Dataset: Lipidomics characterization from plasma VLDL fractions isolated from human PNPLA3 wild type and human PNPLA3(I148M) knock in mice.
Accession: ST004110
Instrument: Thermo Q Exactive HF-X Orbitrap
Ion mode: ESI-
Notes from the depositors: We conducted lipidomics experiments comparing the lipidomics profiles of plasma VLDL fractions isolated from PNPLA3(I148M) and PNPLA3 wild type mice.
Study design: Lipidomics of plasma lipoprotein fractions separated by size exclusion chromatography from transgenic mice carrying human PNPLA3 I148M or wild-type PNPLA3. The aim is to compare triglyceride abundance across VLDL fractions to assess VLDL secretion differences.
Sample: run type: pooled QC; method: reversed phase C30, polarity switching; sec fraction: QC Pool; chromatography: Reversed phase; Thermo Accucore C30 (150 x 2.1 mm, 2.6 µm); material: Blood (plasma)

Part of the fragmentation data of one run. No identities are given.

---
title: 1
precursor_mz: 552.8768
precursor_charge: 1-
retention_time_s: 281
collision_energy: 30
productMz: [51.071,74.889,175.105,217.934,294.774,374.201,475.810]
relInt: [82,73,73,72,80,100,87]

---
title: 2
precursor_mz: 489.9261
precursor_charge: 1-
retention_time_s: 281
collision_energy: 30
productMz: [61.987,69.020,80.025,135.123,148.125,204.062,288.329,413.817]
relInt: [100,24,27,26,27,24,26,26]

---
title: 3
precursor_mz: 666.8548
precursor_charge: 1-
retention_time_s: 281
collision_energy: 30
productMz: [100.933,115.920,158.975,256.788,261.199,348.953,377.981,597.043,634.460]
relInt: [71,100,83,20,23,18,21,21,20]

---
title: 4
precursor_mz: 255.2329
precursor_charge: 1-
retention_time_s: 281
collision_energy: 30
productMz: [52.053,102.911,112.147,132.840,162.087,253.137,255.233]
relInt: [4,4,5,5,5,4,100]

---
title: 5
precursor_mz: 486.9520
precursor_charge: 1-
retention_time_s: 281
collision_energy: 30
productMz: [66.922,83.934,95.856,162.083,203.782,272.311,289.346,403.064,468.960]
relInt: [72,61,64,100,63,75,67,80,69]

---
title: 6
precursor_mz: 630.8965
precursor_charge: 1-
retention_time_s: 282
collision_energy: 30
productMz: [100.933,115.920,127.092,153.020,158.975,178.987,198.212,213.019,338.860,357.253]
relInt: [59,62,16,16,52,16,17,100,17,22]

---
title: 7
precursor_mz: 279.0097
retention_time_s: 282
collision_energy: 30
productMz: [92.923,128.009,135.015,149.124,187.065,221.787,235.851]
relInt: [6,100,6,6,7,6,7]

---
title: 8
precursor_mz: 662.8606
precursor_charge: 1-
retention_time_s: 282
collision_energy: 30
productMz: [77.100,83.118,115.920,129.103,158.974,176.024,265.274,427.257]
relInt: [68,59,100,69,66,68,77,68]

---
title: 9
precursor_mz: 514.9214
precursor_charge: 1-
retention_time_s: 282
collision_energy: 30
productMz: [72.890,93.126,228.993,365.282,463.161]
relInt: [80,80,85,80,100]

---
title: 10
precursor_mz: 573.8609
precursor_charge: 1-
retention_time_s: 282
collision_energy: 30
productMz: [61.987,102.995,210.763,219.184,299.924,316.134,420.988,496.044,526.713,532.064]
relInt: [100,53,89,56,54,58,57,55,57,56]

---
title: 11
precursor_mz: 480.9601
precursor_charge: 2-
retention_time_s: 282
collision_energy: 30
productMz: [98.560,109.342,214.489,274.701,293.566,302.600,308.728,322.883,420.136,662.846]
relInt: [22,23,100,24,23,52,23,23,24,23]

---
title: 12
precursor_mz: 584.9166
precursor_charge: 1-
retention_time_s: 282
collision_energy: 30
productMz: [50.974,100.932,115.920,158.975,210.265,360.337,403.307]
relInt: [19,46,82,26,100,21,21]

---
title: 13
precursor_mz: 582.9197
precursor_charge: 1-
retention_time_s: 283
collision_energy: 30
productMz: [100.932,115.920,128.027,156.161,158.975,224.265,282.344,358.006,398.419]
relInt: [100,82,71,74,80,76,86,88,77]

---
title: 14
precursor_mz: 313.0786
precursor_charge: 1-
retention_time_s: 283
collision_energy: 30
productMz: [51.970,74.990,91.021,104.051,154.807]
relInt: [4,8,100,4,4]

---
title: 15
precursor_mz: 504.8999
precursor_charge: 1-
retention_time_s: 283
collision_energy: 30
productMz: [59.208,81.580,119.347,190.478,210.514,210.527,226.639,270.067,302.590,302.611]
relInt: [15,15,15,15,100,91,15,16,35,21]

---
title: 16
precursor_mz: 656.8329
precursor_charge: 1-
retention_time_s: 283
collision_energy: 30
productMz: [53.082,82.034,91.021,100.932,115.920,244.119,381.251,424.872,484.524,536.878]
relInt: [65,66,100,86,84,69,76,88,70,75]

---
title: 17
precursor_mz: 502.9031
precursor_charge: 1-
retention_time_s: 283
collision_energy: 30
productMz: [97.022,160.149,192.106,214.968]
relInt: [96,100,96,97]

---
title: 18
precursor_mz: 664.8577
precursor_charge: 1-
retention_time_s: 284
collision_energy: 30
productMz: [100.933,115.920,158.975,210.250,226.085,332.172,448.915,462.562,514.076,547.516]
relInt: [24,31,22,100,6,6,7,7,6,7]

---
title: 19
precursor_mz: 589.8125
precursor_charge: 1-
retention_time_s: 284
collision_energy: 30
productMz: [61.987,64.078,166.046,185.211,290.799,512.778]
relInt: [100,39,32,31,34,31]

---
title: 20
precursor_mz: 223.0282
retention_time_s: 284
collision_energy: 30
productMz: [64.684,72.334,79.007,89.280,210.424,210.436,223.028]
relInt: [4,4,4,4,63,9,100]

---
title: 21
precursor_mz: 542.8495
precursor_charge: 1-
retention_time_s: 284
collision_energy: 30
productMz: [201.037,201.050,364.859,400.949,413.105,522.597]
relInt: [91,96,100,90,86,94]

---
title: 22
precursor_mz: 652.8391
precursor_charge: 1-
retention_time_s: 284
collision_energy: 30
productMz: [89.911,100.933,115.920,158.975,212.055,212.067,233.224,418.689,543.089,636.049]
relInt: [13,27,79,51,32,100,14,15,16,13]

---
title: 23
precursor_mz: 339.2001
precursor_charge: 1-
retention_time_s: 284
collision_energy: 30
productMz: [62.940,79.964,89.050,208.884,210.796,210.809,218.120,265.018,284.847,339.200]
relInt: [4,4,4,3,43,7,4,4,4,100]

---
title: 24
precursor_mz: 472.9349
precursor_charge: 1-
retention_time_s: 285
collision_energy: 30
productMz: [68.970,90.049,138.045,316.103,366.040,462.962]
relInt: [92,97,92,91,100,96]

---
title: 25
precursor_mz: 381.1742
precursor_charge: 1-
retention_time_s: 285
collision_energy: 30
productMz: [61.989,74.999,100.933,116.928,136.910,175.082,319.160,381.174]
relInt: [30,32,29,94,30,29,29,100]

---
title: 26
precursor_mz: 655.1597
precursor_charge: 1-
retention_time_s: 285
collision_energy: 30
productMz: [91.021,100.933,115.920,158.870,158.975,165.040,206.144,341.895,439.730,584.771]
relInt: [100,40,63,21,45,74,21,21,22,25]

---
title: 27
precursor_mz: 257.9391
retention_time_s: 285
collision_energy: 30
productMz: [103.906,128.009,256.119,257.939]
relInt: [3,10,4,100]

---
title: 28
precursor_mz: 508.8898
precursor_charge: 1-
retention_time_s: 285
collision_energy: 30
productMz: [143.146,146.863,162.193,186.004,312.342,327.235]
relInt: [73,72,100,80,85,93]

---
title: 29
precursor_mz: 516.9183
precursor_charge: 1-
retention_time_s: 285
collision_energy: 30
productMz: [55.015,61.991,75.996,82.972,163.190,175.868,337.309,409.765]
relInt: [73,71,75,73,69,82,76,100]

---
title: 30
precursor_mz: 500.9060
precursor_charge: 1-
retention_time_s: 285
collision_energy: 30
productMz: [83.115,110.065,190.105,270.083,379.996,386.652,409.912,464.491,466.846]
relInt: [87,80,97,81,86,91,100,96,85]
